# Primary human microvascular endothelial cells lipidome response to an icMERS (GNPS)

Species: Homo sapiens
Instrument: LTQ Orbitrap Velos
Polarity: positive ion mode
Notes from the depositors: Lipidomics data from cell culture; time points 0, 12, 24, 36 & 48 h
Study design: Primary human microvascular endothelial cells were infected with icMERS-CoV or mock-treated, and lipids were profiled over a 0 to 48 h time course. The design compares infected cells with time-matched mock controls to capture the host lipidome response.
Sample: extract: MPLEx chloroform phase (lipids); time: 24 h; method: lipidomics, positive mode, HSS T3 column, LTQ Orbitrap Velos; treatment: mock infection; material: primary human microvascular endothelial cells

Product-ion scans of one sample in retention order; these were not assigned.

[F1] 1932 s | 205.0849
123.1062;26
135.1032;111
149.0601;1000
163.1542;126
177.2082;53

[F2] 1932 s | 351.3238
95.0849;605
97.1005;381
109.1006;912
111.1163;350
113.0591;372
123.1163;882
137.1319;1000
151.1476;460
165.1268;341
165.1632;343
179.1788;307
183.1372;766
333.3137;554
351.3216;931

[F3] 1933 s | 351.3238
165.1602;82
183.1404;88
197.1600;74
207.2244;140
221.2201;76
225.2014;83
239.2184;100
249.1880;85
253.2501;104
267.2236;142
295.2589;86
305.3513;123
315.3447;136
333.3360;1000

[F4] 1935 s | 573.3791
286.3415;111
287.2675;116
460.8352;55
461.4489;65
475.5680;29
497.4854;30
515.4095;233
517.4040;147
527.5363;35
531.3884;41
537.4691;30
554.7395;186
555.4096;1000
556.3317;91

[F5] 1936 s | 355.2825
113.0733;146
131.1217;277
233.2426;387
243.2004;669
267.2963;99
271.2961;65
281.3109;72
299.1992;1000
300.2427;60
309.3689;197
319.3919;161
320.3959;64
327.4016;429
337.3310;770

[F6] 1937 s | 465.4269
95.0849;442
97.1005;339
109.1007;1000
111.0799;259
111.1163;341
121.1006;257
123.1164;730
137.0957;277
137.1320;433
139.1112;213
149.1320;222
151.1476;544
163.1476;281
447.4184;651

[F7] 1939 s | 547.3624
417.3892;32
419.2189;29
431.4067;26
473.3803;37
475.3369;60
487.5022;60
489.5069;137
491.3118;96
503.4408;24
511.4254;52
515.4277;24
528.5338;52
529.4685;514
530.4295;1000

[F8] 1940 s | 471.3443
109.1007;475
123.1164;363
139.0750;228
151.1476;234
153.0906;245
163.1476;549
165.1632;771
191.1424;252
205.1581;602
207.1375;235
209.1530;1000
233.1529;673
251.1635;499
345.2046;265

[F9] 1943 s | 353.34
95.0849;87
97.1005;122
109.1007;251
111.1163;119
123.1164;151
125.0956;96
125.1320;58
137.1321;76
149.1319;161
151.1476;113
191.1787;88
317.3192;71
335.3302;84
353.3389;1000

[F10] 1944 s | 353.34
95.1207;98
109.1246;156
111.1082;108
123.1139;161
137.1016;90
149.1450;189
151.1782;119
165.2007;75
177.1878;68
191.1835;288
193.1883;64
317.3461;520
335.3848;1000
336.3835;193

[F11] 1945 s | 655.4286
270.2198;125
328.3322;51
349.3244;42
519.5442;45
529.5649;47
581.5673;59
597.6644;99
599.3799;89
610.7688;54
619.6248;83
637.0088;62
637.8406;641
638.4551;1000
646.8147;46

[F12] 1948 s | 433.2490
321.1061;20
375.3623;42
377.2215;1000
415.3810;206
416.2505;33

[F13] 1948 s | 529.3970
211.0513;69
267.1133;122
361.1549;108
417.2172;1000
473.2794;797

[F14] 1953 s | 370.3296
95.0736;28
109.0865;22
244.1819;24
310.3221;62
323.3918;47
328.3957;100
334.3575;239
335.4022;26
340.4122;119
352.3935;1000

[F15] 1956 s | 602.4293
270.2997;359
490.0240;80
515.3290;1000
530.4775;62
539.4992;61
544.5163;117
545.6993;57
546.5006;72
557.5102;203
567.5719;146
583.4611;228
584.5334;495
585.4223;609
593.8371;228

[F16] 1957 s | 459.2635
212.2362;25
291.0770;60
347.1393;416
366.4083;65
403.2020;1000
459.2637;81

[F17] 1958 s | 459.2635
403.2185;1000
403.8333;25
441.3636;25

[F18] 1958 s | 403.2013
197.0356;88
291.0770;393
347.1393;1000
403.2019;848

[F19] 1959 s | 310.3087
83.0680;30
97.1101;56
109.1492;42
125.1671;31
142.1473;45
156.2000;32
198.2189;148
205.2167;29
212.2340;167
240.2315;201
254.2747;203
275.2730;480
292.3203;82
293.2997;1000

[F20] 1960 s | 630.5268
341.3221;31
342.3214;22
363.2705;29
475.4085;76
476.4260;117
477.4286;21
518.4268;1000
519.4244;144
612.4742;29
613.4490;23
615.5820;20

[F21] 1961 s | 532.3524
213.0308;158
292.2023;206
293.2044;295
307.0716;120
307.1082;250
308.1113;306
363.1660;386
364.1702;629
378.1883;152
419.1931;304
420.1976;1000
420.2422;111
476.2560;93
513.4213;101

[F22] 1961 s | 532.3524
419.1652;41
420.2364;73
458.3052;22
469.5017;21
474.4207;35
475.3540;171
476.3072;1000
487.4778;24
497.1868;35
514.4442;382
515.4900;135

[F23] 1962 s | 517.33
227.1998;99
347.1419;24
348.1431;72
349.1457;73
387.2068;158
403.2021;80
404.2050;556
405.2084;1000
443.2689;163
460.2675;223
461.2718;992
517.3367;317

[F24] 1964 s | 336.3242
95.0849;143
97.1005;117
109.1006;134
111.1163;68
121.1006;65
123.1163;107
128.1065;62
135.1163;82
137.1320;78
149.1319;70
175.1474;59
301.2878;406
319.2981;787
336.3247;1000

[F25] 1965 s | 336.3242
170.2064;29
184.1754;38
198.1722;44
212.1757;41
224.1406;25
226.2205;48
238.2115;28
240.2482;61
252.2262;36
254.2848;34
266.3032;31
280.3000;37
301.2873;355
319.2876;1000

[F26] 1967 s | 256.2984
97.1151;67
123.0605;39
137.1188;86
196.2066;132
197.1025;56
201.0827;71
203.1765;406
221.1595;723
238.2597;330
239.2146;1000

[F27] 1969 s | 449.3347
123.0909;77
151.1741;41
165.1774;40
336.3328;49
375.3643;39
389.4016;101
392.4532;68
393.3208;57
403.4497;52
407.3932;43
413.4589;90
419.2453;55
431.3469;1000
432.2921;63

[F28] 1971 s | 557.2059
183.1877;105
340.0613;97
501.3802;228
538.7072;48
540.1653;1000

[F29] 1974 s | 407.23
109.0727;97
111.1074;52
123.0850;188
151.1703;80
165.0867;100
182.9705;227
233.2749;53
277.2058;72
295.0674;732
349.4152;125
351.3029;99
361.2650;46
371.3805;124
389.3903;1000

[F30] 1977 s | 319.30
97.1294;56
109.0562;196
123.0963;190
137.0872;135
151.1250;153
175.1599;60
179.1400;74
191.2263;73
205.2381;46
217.2310;51
249.2444;88
301.3390;1000
302.3125;112
319.3011;458

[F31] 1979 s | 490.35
95.0850;418
105.0241;355
109.1001;522
123.1164;404
151.1466;374
191.1423;371
234.1550;705
235.1590;532
251.1609;340
252.1660;870
253.1679;630
273.1127;356
378.2953;1000
472.4125;632

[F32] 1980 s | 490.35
151.1999;39
273.1303;29
329.1793;41
378.4263;24
434.3658;24
455.3895;69
472.4085;192
473.3903;1000

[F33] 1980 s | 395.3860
95.0849;569
97.1005;698
109.1006;1000
111.1163;768
123.1163;844
125.1318;237
127.1113;225
137.1320;592
149.1318;324
151.1475;960
165.1631;377
191.1789;336
377.3768;197
395.3852;374

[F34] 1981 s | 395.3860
109.0831;126
111.1273;91
123.1349;133
137.1296;119
151.1842;302
165.1561;157
191.2142;91
233.1861;99
335.4012;95
351.4218;115
354.4365;184
359.4068;239
377.4176;1000
395.3812;180

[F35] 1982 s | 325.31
95.0849;329
97.1006;258
107.0851;88
109.1007;279
111.1163;183
121.1006;187
123.1165;200
135.1165;207
137.1319;93
149.1318;169
163.1479;109
282.3147;135
289.2878;212
307.2982;1000

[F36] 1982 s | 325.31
95.1098;55
123.0875;67
135.1081;64
137.1078;87
149.1959;61
163.1735;60
165.1757;46
269.2743;66
280.1977;50
283.3290;66
289.3056;304
293.3553;55
307.3251;1000
308.3460;55

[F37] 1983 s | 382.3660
95.0849;32
109.1006;29
116.0700;22
323.3295;213
336.3608;39
354.3716;1000
364.3487;27
382.3685;184

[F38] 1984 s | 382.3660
323.3430;44
346.4068;21
354.4253;1000
355.4350;22
364.3608;222
365.3244;23

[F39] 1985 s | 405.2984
113.1549;147
127.1426;141
141.1642;200
149.0094;211
247.0986;344
261.1329;221
265.1986;123
275.1151;195
289.2184;254
293.1234;129
307.2717;174
347.3777;135
349.2875;137
387.3604;1000

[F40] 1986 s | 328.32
280.2989;16
298.3094;221
310.3093;14
311.2933;34
328.3197;1000

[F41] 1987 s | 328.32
251.1187;37
253.1529;23
254.2888;21
267.1580;28
269.1703;27
282.3380;31
298.3048;1000
299.2852;33
300.3506;34
310.3008;196
311.2956;670

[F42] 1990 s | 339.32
83.0800;30
113.0761;33
123.1077;68
135.1737;50
137.1534;33
149.1555;35
225.2312;85
247.2564;36
265.2979;32
279.2708;29
283.2590;98
303.2975;321
321.3197;1000
322.3061;76

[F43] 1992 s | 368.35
95.0851;135
109.1008;126
111.1163;85
123.1162;125
270.3143;133
282.3144;406
298.3091;1000
309.3134;139
310.3089;276
322.3455;168
323.3304;200
326.3404;349
340.3560;223
350.3398;894

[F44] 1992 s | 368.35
125.1393;21
240.2585;41
243.1699;24
256.2475;28
298.3437;211
308.2601;24
309.3437;50
310.3391;150
312.2796;24
323.4009;27
340.3791;341
350.3502;1000
351.2870;85

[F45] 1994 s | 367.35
123.1565;96
137.1217;95
151.1496;49
181.2014;53
205.1787;44
283.2514;50
291.2078;57
309.2922;128
311.2010;93
331.3215;202
339.2905;47
349.3361;1000
350.3000;77
367.3465;279

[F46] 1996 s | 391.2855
71.0847;137
113.0934;318
149.0207;1000
167.0385;209
261.0230;190
279.1468;914
335.2713;22
373.3496;92

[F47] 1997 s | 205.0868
107.0852;337
109.1005;365
121.1009;694
135.0795;604
135.1160;572
149.0606;382
149.0953;400
149.1320;592
163.1108;285
177.1275;488
205.0860;1000

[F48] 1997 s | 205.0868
107.0982;23
135.0908;162
149.0135;1000
159.1090;32
163.1215;131
187.2158;110

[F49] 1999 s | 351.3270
123.1378;76
137.1495;75
165.1609;82
179.1864;72
183.1792;72
207.1945;120
221.2743;77
225.2021;71
239.2092;92
253.2359;96
267.2533;155
281.2578;85
315.3198;115
333.3390;1000

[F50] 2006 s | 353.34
95.0848;135
97.1005;202
109.1006;378
111.1163;222
121.1007;113
123.1163;246
125.0955;141
137.1320;115
149.1318;277
151.1475;184
191.1788;138
317.3193;104
335.3301;136
353.3374;1000

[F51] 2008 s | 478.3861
151.1692;58
300.3495;147
365.3534;36
391.3140;61
421.4182;62
422.4217;47
423.3634;67
433.2917;47
442.4229;68
443.4249;72
450.5298;38
459.6669;132
460.5185;771
461.3657;1000

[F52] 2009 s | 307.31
95.1129;122
109.1099;116
111.0776;98
121.0240;94
123.1352;105
137.0638;230
139.0849;92
163.0828;159
165.1389;102
177.1828;115
233.2928;92
249.3106;107
251.0617;476
289.2602;1000

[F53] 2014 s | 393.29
109.1488;136
113.1054;169
149.0047;439
150.0048;305
151.0561;336
279.1734;112
280.1447;319
281.1472;532
335.3298;661
337.2421;111
351.3168;120
357.4127;157
375.3341;1000
376.2766;901

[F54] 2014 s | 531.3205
213.0305;44
269.0926;33
292.2010;95
307.0717;28
307.1081;58
363.1645;284
419.1964;1000
475.2585;323
512.4188;36
531.3138;25

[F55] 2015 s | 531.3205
419.2175;87
475.2459;1000
513.4412;54

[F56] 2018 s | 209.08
121.1453;20
123.1345;26
135.1286;24
139.1472;27
149.0052;1000
151.1919;36
153.1731;32
167.0089;536
191.1373;914

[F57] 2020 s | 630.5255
341.3441;21
363.3381;22
364.3258;25
431.3552;80
432.3725;41
475.4787;65
476.4654;87
487.4917;29
517.5310;417
518.4544;1000
519.4196;31
543.5240;55
544.5122;44
615.5776;21

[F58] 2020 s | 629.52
341.3044;14
363.2727;21
364.2800;9
431.3350;229
461.3331;31
475.3976;69
487.3970;32
500.4048;12
517.3953;420
543.4591;96
556.4653;9
557.4738;11
614.4975;19
629.5201;1000

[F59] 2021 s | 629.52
341.3456;68
342.3329;31
364.2910;37
431.3466;197
461.4039;51
475.4756;43
476.4412;36
487.4337;74
517.4362;1000
518.4205;140
543.5065;151
599.4875;27
611.5875;24
612.5361;28

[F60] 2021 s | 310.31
97.0843;142
111.1458;101
125.1459;72
156.1860;125
170.1033;251
184.1685;322
198.2471;530
212.1724;740
226.2163;848
240.2285;980
254.2540;1000
268.2595;174
292.2600;257
293.2712;183

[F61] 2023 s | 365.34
95.0850;646
97.1005;538
109.1006;1000
111.1163;365
113.0592;842
121.1006;294
123.1163;997
137.0958;378
137.1321;605
151.1477;559
155.1063;422
165.1630;274
347.3292;294
365.3408;844

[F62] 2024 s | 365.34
137.0885;107
151.0981;119
207.2366;108
211.1826;110
225.2198;149
239.2568;151
253.2164;139
267.2567;141
281.2188;159
295.2576;122
309.2334;154
319.3384;208
329.4008;135
347.3503;1000

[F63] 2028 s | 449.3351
123.0549;112
137.1013;47
151.1235;47
165.1496;55
307.3784;34
389.3557;84
391.4658;122
393.2764;76
403.4626;65
413.4146;106
419.4938;87
421.2825;49
431.3861;1000
432.4224;74

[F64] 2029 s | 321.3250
97.1219;91
109.1463;83
123.1578;78
137.0771;67
163.1980;85
177.1780;133
191.1704;77
195.1476;82
209.2225;70
219.1807;135
225.2315;118
263.2764;67
265.2171;114
303.2864;1000

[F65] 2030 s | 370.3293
95.0878;29
109.1103;26
244.2045;21
323.3466;46
324.3553;54
328.3565;82
334.3649;181
335.3633;86
340.3904;27
352.3587;1000
353.3208;69

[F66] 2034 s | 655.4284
328.3585;101
373.3724;94
529.4021;143
543.4478;337
567.2678;83
581.4719;127
593.9327;75
595.4092;106
597.4174;239
599.1505;341
637.6253;1000
638.3474;920
646.3141;88
646.9640;133

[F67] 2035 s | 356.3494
95.0850;53
184.2053;151
212.2368;179
270.3150;75
282.3159;55
284.3309;58
295.2972;47
296.3297;92
310.3459;359
314.3408;260
326.3398;106
328.3558;133
338.3407;1000
339.3240;153

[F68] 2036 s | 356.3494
295.3536;38
296.2884;49
300.3732;84
310.3341;142
311.3199;23
314.3812;144
320.3599;31
326.3772;33
328.2697;131
338.3430;1000
339.3064;403

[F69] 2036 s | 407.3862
95.0849;439
97.1005;223
99.0798;118
109.1006;704
111.1163;274
121.1005;145
123.1163;1000
137.1319;394
149.1318;161
151.1476;326
165.1631;185
349.3447;203
365.3757;205
389.3788;166

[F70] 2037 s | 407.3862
95.1180;55
109.0813;98
123.1500;169
137.0820;50
151.1750;87
165.1369;95
177.1465;40
277.1150;46
295.0980;182
347.2969;47
349.3735;130
351.3059;76
371.4040;125
389.4257;1000

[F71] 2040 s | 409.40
95.0697;63
111.1269;79
123.0788;234
125.1140;77
137.1772;75
151.1286;117
191.2417;51
193.1629;98
297.2382;54
349.4156;58
353.2871;382
373.4370;135
391.3705;1000
392.4851;67

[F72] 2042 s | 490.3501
151.1502;78
273.2106;23
324.3682;49
329.2931;73
378.3846;44
432.4810;23
434.3538;28
454.2911;29
455.3307;144
471.7818;53
473.3785;1000

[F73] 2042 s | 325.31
95.0849;51
97.1005;45
109.1006;52
111.1161;36
121.1007;27
123.1162;39
135.0798;28
135.1163;40
137.1317;25
149.1317;31
163.1473;25
289.2881;58
307.2982;209
325.3059;1000

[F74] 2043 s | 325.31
69.0726;100
95.0781;52
97.1052;84
123.0693;113
135.0334;67
137.0781;90
163.1289;56
257.2591;171
267.2431;61
269.2795;74
283.3210;87
289.2902;448
307.2661;1000
308.2784;96

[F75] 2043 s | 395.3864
95.0849;439
97.1005;635
109.1006;1000
111.1163;703
123.1163;887
125.1320;262
127.1113;210
137.1320;566
149.1318;361
151.1475;708
165.1632;356
191.1787;319
377.3760;253
395.3869;390

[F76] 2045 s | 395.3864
97.1335;64
109.0866;117
123.1244;122
125.1230;64
137.1180;86
151.1502;166
165.1613;120
233.2381;82
335.3002;111
339.3519;53
351.3983;114
359.3839;212
377.3692;1000
378.3567;67

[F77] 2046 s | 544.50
140.1160;67
293.2397;34
405.3949;461
431.4396;112
432.3979;1000
433.3851;105
487.4227;21
488.3336;85
489.3382;81
501.4350;63
526.4766;85
527.4850;73

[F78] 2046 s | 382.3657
95.0849;52
97.1005;30
109.1007;52
116.0701;40
123.1164;30
282.3145;105
312.3257;24
322.3454;111
323.3296;381
336.3610;81
352.3563;22
354.3719;1000
364.3348;49
364.3460;49

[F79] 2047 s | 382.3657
322.3639;35
323.3800;60
324.3862;44
352.4159;22
354.3900;1000
355.3632;24
364.3573;303
365.3431;32

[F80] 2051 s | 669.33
295.2421;420
298.3695;47
340.0010;119
497.3209;46
573.1404;51
581.6884;45
593.6982;43
595.5417;42
606.5515;43
610.5815;224
611.5447;57
624.7874;49
651.0890;133
652.1927;1000

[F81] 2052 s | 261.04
121.1011;804
135.0794;1000
135.1161;697
149.0596;713
173.1324;537
177.0900;638
177.1633;740
215.1415;812
243.1740;519
243.2095;606

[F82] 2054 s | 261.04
109.0892;137
121.1189;101
137.1270;117
149.1844;311
163.1833;361
165.2104;87
173.0344;119
177.1407;400
191.0827;241
201.1304;170
215.2230;82
226.1231;119
233.2729;83
243.2265;1000

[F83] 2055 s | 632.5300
363.2711;27
364.2769;53
365.2807;40
432.3383;34
433.3407;61
434.3441;37
476.4016;138
477.4064;208
478.4097;100
518.4025;45
519.4049;213
520.4072;171
546.4673;26
632.5328;1000

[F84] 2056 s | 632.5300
432.5038;49
433.3802;88
434.4375;39
476.4229;95
477.4707;124
478.4892;51
490.5034;40
518.4959;233
519.4578;1000
520.4383;845
545.4986;57
546.5887;63
614.8414;45
615.6302;72

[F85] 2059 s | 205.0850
135.0796;555
135.1174;702
144.0578;398
149.0595;413
149.1318;652
174.9953;393
190.2336;321
194.0404;326
195.1783;295
205.0861;1000

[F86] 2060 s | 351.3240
95.0849;591
97.1005;370
109.1006;774
111.1163;311
113.0592;323
123.1163;823
137.1320;1000
141.0905;344
151.1475;398
165.1267;346
165.1631;316
183.1373;685
333.3138;570
351.3205;709

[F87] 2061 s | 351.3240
137.1401;65
165.1306;80
183.1415;69
197.1562;63
207.1939;132
221.2226;67
225.1617;88
239.2639;95
249.2402;82
253.1953;97
267.2156;151
305.3266;117
315.3702;100
333.3467;1000

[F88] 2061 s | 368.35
97.1004;32
98.0594;26
109.1008;26
112.0751;126
270.3145;46
282.3145;128
298.3092;282
310.3091;106
322.3453;37
323.3304;57
326.3404;102
340.3563;80
350.3402;737
368.3537;1000

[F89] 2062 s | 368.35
298.3073;96
310.3273;71
332.3286;24
340.3913;183
350.3547;1000
351.3688;30

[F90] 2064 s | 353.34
95.0849;188
97.1005;258
109.1007;549
111.1163;255
123.1163;346
125.0955;220
125.1320;148
137.1320;197
149.1319;399
151.1476;252
191.1788;227
317.3197;150
335.3307;200
353.3359;1000

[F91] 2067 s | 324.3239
109.1394;16
111.1476;19
135.1602;16
198.2254;18
212.2402;18
226.2362;18
240.1984;22
268.2511;23
279.1082;133
282.2964;91
289.2695;83
306.3072;50
307.2680;181
324.3217;1000
